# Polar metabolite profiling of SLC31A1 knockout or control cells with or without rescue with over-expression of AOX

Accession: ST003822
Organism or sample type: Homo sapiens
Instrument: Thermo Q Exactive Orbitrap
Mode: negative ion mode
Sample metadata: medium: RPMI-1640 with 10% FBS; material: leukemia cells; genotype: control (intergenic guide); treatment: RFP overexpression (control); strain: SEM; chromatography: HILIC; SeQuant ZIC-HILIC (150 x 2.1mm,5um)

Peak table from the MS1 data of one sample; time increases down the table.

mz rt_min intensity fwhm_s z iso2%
426.999 3.19 8.7e5 16 - -
431.934 3.19 1.9e5 12 - -
187.961 3.19 4.8e5 24 - -
155.963 3.19 4.6e5 19 - -
179.992 3.19 4.3e5 68 - -
153.989 3.19 4.0e5 13 - -
165.997 3.19 2.9e5 68 - -
141.955 3.19 2.8e5 16 - -
109.987 3.19 2.3e5 12 - -
127.968 3.19 2.2e5 10 - -
151.001 3.19 1.9e5 6 - -
281.248 3.19 1.3e5 6 - -
426.878 3.21 8.6e5 13 - -
194.011 3.22 1.6e6 85 - -
261.959 3.22 1.1e6 31 1 -
426.962 3.22 7.5e5 16 - -
212.965 3.22 5.9e5 13 - -
167.989 3.22 5.8e5 30 - -
127.976 3.22 3.2e5 15 - -
83.991 3.22 2.0e5 9 - -
192.049 3.22 1.9e5 6 - -
294.961 3.24 1.3e6 37 - -
128.035 3.24 6.5e5 145 - -
153.007 3.24 6.0e5 25 - -
520.964 3.24 5.2e5 16 - -
87.009 3.24 4.5e5 10 - -
85.030 3.24 3.0e5 49 - -
293.953 3.24 2.5e5 9 - -
341.957 3.24 1.9e5 10 - -
620.957 3.24 1.5e5 4 - -
275.013 3.24 1.4e5 7 - -
366.972 3.26 4.2e5 9 - -
123.999 3.27 1.3e6 7 - -
136.994 3.27 1.1e6 79 - -
73.029 3.27 7.4e5 13 - -
155.976 3.27 4.6e5 13 - -
94.996 3.29 1.0e6 6 - -
122.994 3.29 7.2e5 7 - -
302.967 3.29 6.0e5 9 - -
149.994 3.29 4.0e5 70 - -
295.964 3.29 2.2e5 11 - -
185.961 3.32 1.1e6 24 - -
120.009 3.32 6.6e5 73 - -
181.992 3.32 6.5e5 7 - -
268.047 3.32 3.7e5 18 - -
229.999 3.34 3.6e5 6 - -
824.912 3.34 1.3e6 15 - -
123.009 3.34 1.2e6 27 - -
619.962 3.36 3.7e5 10 - -
399.961 3.37 4.0e5 3 - -
262.984 3.39 1.0e6 6 - -
416.947 3.39 9.5e5 14 - -
80.965 3.39 8.6e5 130 - -
229.016 3.39 8.4e5 4 - -
200.013 3.39 8.3e5 9 - -
384.944 3.39 6.9e5 7 - -
383.950 3.39 4.3e5 26 - -
128.964 3.42 1.4e6 37 - -
261.974 3.42 1.3e6 6 - -
114.968 3.42 6.3e5 7 - -
138.980 3.44 1.0e6 7 - -
307.015 3.46 9.8e5 10 - -
215.988 3.47 1.1e6 9 - -
87.996 3.47 1.1e6 10 - -
200.984 3.47 1.1e6 6 - -
198.014 3.47 5.5e5 9 - -
153.067 3.49 1.1e6 19 - -
167.988 3.49 6.7e5 7 - -
138.980 3.51 1.3e6 9 - -
156.001 3.51 9.8e5 9 - -
139.030 3.51 6.4e5 12 - -
263.973 3.54 9.0e5 4 - -
76.748 3.54 6.3e5 12 - -
275.013 3.56 7.1e5 3 - -
87.996 3.56 1.5e6 7 - -
168.046 3.56 1.2e6 10 - -
243.989 3.56 7.5e5 9 - -
395.050 3.58 1.0e6 7 - -
139.023 3.59 1.5e6 13 - -
243.985 3.59 1.5e6 11 - -
189.979 3.59 1.2e6 6 - -
235.978 3.59 1.2e6 12 - -
202.014 3.59 1.0e6 6 - -
138.002 3.59 7.9e5 6 - -
395.167 3.61 1.2e6 6 - -
194.011 3.64 1.5e6 6 - -
173.007 3.64 9.2e5 6 - -
310.978 3.64 8.7e5 7 - -
246.986 3.64 7.7e5 7 - -
618.959 3.66 1.6e6 17 - -
198.015 3.66 1.2e6 7 - -
155.989 3.66 9.1e5 6 - -
181.992 3.66 9.1e5 7 - -
307.015 3.68 1.4e6 13 - -
258.099 3.69 9.2e5 6 - -
258.026 3.71 1.3e6 21 - -
197.481 3.71 1.3e6 9 - -
176.984 3.74 1.3e6 16 - -
80.965 3.74 1.2e6 7 - -
258.035 3.74 8.5e5 6 - -
